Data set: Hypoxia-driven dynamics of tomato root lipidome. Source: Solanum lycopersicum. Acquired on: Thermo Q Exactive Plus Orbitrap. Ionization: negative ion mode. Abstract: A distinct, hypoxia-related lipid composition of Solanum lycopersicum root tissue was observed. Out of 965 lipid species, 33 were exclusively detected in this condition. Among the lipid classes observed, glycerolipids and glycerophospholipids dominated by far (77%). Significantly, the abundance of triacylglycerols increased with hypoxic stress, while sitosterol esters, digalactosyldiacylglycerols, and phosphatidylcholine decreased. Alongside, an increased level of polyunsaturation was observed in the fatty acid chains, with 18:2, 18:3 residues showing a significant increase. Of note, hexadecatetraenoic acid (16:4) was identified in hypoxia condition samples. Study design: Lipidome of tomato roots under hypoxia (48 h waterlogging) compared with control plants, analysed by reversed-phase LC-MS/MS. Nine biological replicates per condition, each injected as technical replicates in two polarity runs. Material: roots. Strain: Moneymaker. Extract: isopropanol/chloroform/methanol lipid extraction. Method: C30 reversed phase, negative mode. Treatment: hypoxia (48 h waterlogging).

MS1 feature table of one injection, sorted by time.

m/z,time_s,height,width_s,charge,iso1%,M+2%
127.039,1209,5.6e4,11,-,-,-
985.647,1210,6.2e4,8,1,42,-
189.888,1210,5.9e4,28,-,-,-
794.613,1211,6.2e4,9,-,-,-
671.488,1211,6.0e4,7,1,40,-
159.040,1211,5.6e4,11,-,-,-
974.722,1211,5.5e4,8,1,63,-
938.655,1211,1.2e5,8,1,58,21
984.645,1212,8.8e4,9,-,-,-
158.990,1214,9.1e4,3,-,-,-
112.981,1214,1.6e5,11,-,-,-
752.602,1214,1.4e5,13,1,43,15
872.674,1214,8.5e4,11,-,-,-
112.945,1215,1.6e5,6,-,-,-
684.615,1217,2.3e5,9,1,47,14
145.049,1217,2.2e5,87,-,-,-
113.023,1219,1.9e5,7,-,-,-
146.922,1219,8.9e4,9,-,-,-
113.925,1220,1.6e5,4,-,-,-
112.980,1220,1.7e5,7,-,-,-
117.935,1222,4.0e5,10,-,-,-
113.925,1223,2.7e5,4,-,-,-
811.595,1226,2.0e5,9,-,-,-
112.980,1226,1.7e5,15,-,-,-
127.039,1226,6.2e4,14,-,-,-
142.928,1228,3.5e5,10,-,-,-
810.592,1228,3.4e5,9,-,-,-
112.945,1228,1.7e5,9,-,-,-
210.916,1228,1.2e5,21,-,-,-
113.925,1228,4.0e5,5,-,-,-
812.597,1228,7.9e4,9,-,-,-
117.924,1228,7.8e4,28,-,-,-
188.887,1228,7.7e4,28,-,-,-
187.888,1228,7.5e4,30,-,-,-
115.915,1228,6.3e4,15,-,-,-
115.879,1228,5.9e4,9,-,-,-
221.878,1229,1.5e5,30,-,-,-
134.920,1229,9.0e4,9,-,-,-
134.893,1230,3.5e5,26,-,-,-
130.928,1230,1.5e5,32,-,-,-
156.894,1230,1.0e5,17,-,-,-
160.892,1230,8.5e4,26,-,-,-
334.854,1230,7.3e4,27,-,-,-
258.901,1231,4.7e5,18,-,-,-
218.877,1231,1.4e5,29,-,-,-
259.900,1231,1.0e5,20,-,-,-
199.850,1231,7.5e4,12,1,24,-
900.670,1231,7.5e4,9,-,-,-
330.857,1231,6.4e4,23,-,-,-
256.906,1231,5.5e4,15,-,-,-
118.923,1231,4.1e5,10,-,-,-
149.936,1231,3.5e5,83,-,-,-
133.922,1231,3.5e5,30,1,12,-
160.917,1231,2.3e5,29,-,-,-
200.858,1231,1.9e5,16,-,-,-
136.890,1231,1.2e5,24,-,-,-
336.855,1231,1.1e5,21,1,12,41
184.889,1231,7.6e4,28,-,-,-
333.856,1231,6.8e4,21,-,-,-
160.934,1231,6.2e4,18,-,-,-
102.930,1231,6.0e4,30,-,-,-
222.878,1232,3.7e5,30,-,-,-
220.877,1232,2.6e5,30,-,-,-
219.878,1232,2.5e5,30,-,-,-
213.910,1232,2.2e5,28,-,-,-
101.932,1232,2.1e5,31,1,7,6
224.880,1232,1.8e5,28,-,-,-
190.887,1232,1.1e5,29,-,-,-
197.962,1232,1.1e5,19,-,-,-
902.695,1232,1.0e5,8,1,54,-
294.950,1232,8.4e4,18,-,-,-
127.039,1232,7.0e4,10,-,-,-
216.879,1233,2.2e5,30,-,-,-
214.909,1233,7.6e4,17,-,-,-
248.960,1234,2.4e5,20,-,-,-
303.898,1234,6.7e4,20,-,-,-
118.923,1236,3.7e5,11,-,-,-
317.006,1236,5.8e4,22,-,-,-
113.023,1237,1.9e5,6,-,-,-
912.670,1237,1.9e5,11,1,52,19
884.638,1237,6.9e4,8,1,46,-
112.981,1238,1.6e5,4,-,-,-
113.925,1239,3.3e5,6,-,-,-
117.918,1239,2.0e5,9,-,-,-
112.980,1239,2.0e5,14,-,-,-
112.945,1239,1.8e5,2,-,-,-
158.967,1239,6.4e4,20,-,-,-
115.915,1239,5.5e4,19,-,-,-
680.617,1242,9.9e4,9,-,-,-
743.616,1242,6.3e4,8,-,-,-
870.623,1244,4.7e5,12,1,55,15
156.980,1244,4.4e5,12,-,-,-
113.925,1244,3.0e5,8,-,-,-
138.018,1244,1.5e5,109,-,-,-
145.086,1244,8.3e4,863,-,-,-
158.968,1244,5.5e4,8,-,-,-
716.597,1244,5.4e4,8,-,-,-
127.039,1245,5.4e4,4,-,-,-
142.928,1245,2.6e5,11,-,-,-
112.980,1245,1.9e5,11,-,-,-
112.947,1245,1.1e5,8,-,-,-
117.918,1247,1.9e5,7,-,-,-
112.946,1247,1.9e5,15,-,-,-
299.919,1247,5.8e4,24,-,-,-
118.923,1248,2.0e5,5,-,-,-
103.039,1248,1.3e5,37,-,-,-
158.990,1249,1.0e5,34,-,-,-
127.039,1249,6.4e4,4,-,-,-
112.998,1249,6.1e4,1,-,-,-
900.670,1250,4.1e5,10,1,58,19
113.023,1250,2.3e5,10,-,-,-
116.920,1252,4.5e5,2,-,-,-
885.687,1253,7.8e4,9,-,-,-
113.023,1255,1.8e5,5,-,-,-
146.922,1255,1.2e5,24,-,-,-
884.685,1255,1.3e5,8,-,-,-
158.990,1258,7.1e4,3,-,-,-
843.635,1258,1.1e5,9,1,65,20
113.987,1259,4.6e5,6,-,-,-
127.039,1260,6.2e4,3,-,-,-
116.920,1261,4.1e5,3,-,-,-
812.617,1261,2.9e5,10,1,50,15
855.635,1261,2.1e5,8,1,58,20
112.981,1261,1.3e5,9,-,-,-
113.023,1263,1.9e5,3,-,-,-
698.630,1264,9.3e4,9,1,52,14
817.620,1264,5.9e4,9,1,53,24
766.618,1264,5.6e4,9,-,-,-
117.918,1265,1.6e5,8,-,-,-
113.925,1266,3.2e5,15,-,-,-
197.962,1266,1.3e5,23,-,-,-
112.980,1267,1.7e5,19,-,-,-
158.967,1267,5.7e4,10,-,-,-
102.930,1267,5.5e4,20,-,-,-
158.990,1268,1.1e5,25,-,-,-
187.888,1269,7.9e4,15,-,-,-
113.023,1269,2.4e5,6,-,-,-
114.988,1269,1.3e5,332,-,-,-
186.113,1269,7.9e4,301,-,-,-
156.894,1269,6.7e4,16,-,-,-
287.866,1269,6.3e4,19,-,-,-
158.981,1269,5.6e4,9,-,-,-
159.039,1269,5.5e4,16,-,-,-
778.618,1270,1.3e5,8,1,51,15
710.630,1270,1.2e5,9,1,49,18
103.039,1272,1.3e5,67,-,-,-
134.893,1272,2.9e5,17,-,-,-
219.878,1272,2.3e5,16,-,-,-
112.981,1272,2.2e5,8,-,-,-
112.980,1272,1.9e5,17,-,-,-
216.879,1272,1.9e5,16,-,-,-
160.917,1272,1.9e5,6,-,-,-
200.858,1272,1.2e5,14,-,-,-
182.988,1272,1.2e5,1000,-,-,-
210.916,1272,1.1e5,21,-,-,-
190.887,1272,1.1e5,17,-,-,-
259.900,1272,8.7e4,14,-,-,-
290.866,1272,8.6e4,19,-,-,-
334.854,1272,8.4e4,11,-,-,-
136.890,1272,7.5e4,18,-,-,-
257.908,1272,6.8e4,15,-,-,-
227.981,1272,6.7e4,20,-,-,-
317.006,1272,6.4e4,20,-,-,-
333.856,1272,6.1e4,15,-,-,-
156.980,1273,5.3e5,20,-,-,-
258.901,1273,3.6e5,15,-,-,-
142.928,1273,3.5e5,13,-,-,-
222.878,1273,3.3e5,16,-,-,-
149.936,1273,3.1e5,13,1,4,-
118.923,1273,2.9e5,16,-,-,-
117.918,1273,2.4e5,10,-,-,-
220.877,1273,2.3e5,17,-,-,-
213.910,1273,2.0e5,21,-,-,-
146.921,1273,1.5e5,16,-,-,-
221.878,1273,1.3e5,16,-,-,-
224.880,1273,1.3e5,16,-,-,-
218.877,1273,1.2e5,15,-,-,-
294.950,1273,1.2e5,22,-,-,-
336.855,1273,1.1e5,12,-,-,-
134.920,1273,8.7e4,19,-,-,-
330.857,1273,6.4e4,14,-,-,-
158.968,1273,6.2e4,19,-,-,-
199.850,1273,6.2e4,9,-,-,-
214.909,1273,6.0e4,17,-,-,-
112.945,1274,1.8e5,5,-,-,-
271.016,1274,1.7e5,21,-,-,-
184.889,1274,6.4e4,15,-,-,-
188.887,1274,6.1e4,16,-,-,-
303.898,1274,5.7e4,10,-,-,-
160.891,1275,6.5e4,19,-,-,-
160.934,1275,5.8e4,14,-,-,-
145.926,1276,7.0e4,19,-,-,-
127.039,1276,6.2e4,7,-,-,-
248.960,1277,3.1e5,23,1,5,-
117.918,1277,1.8e5,4,-,-,-
888.670,1277,1.9e5,9,1,53,18
113.023,1280,1.9e5,5,-,-,-
116.920,1281,3.7e5,2,-,-,-
112.946,1281,1.4e5,3,-,-,-
843.635,1282,3.8e5,8,1,56,16
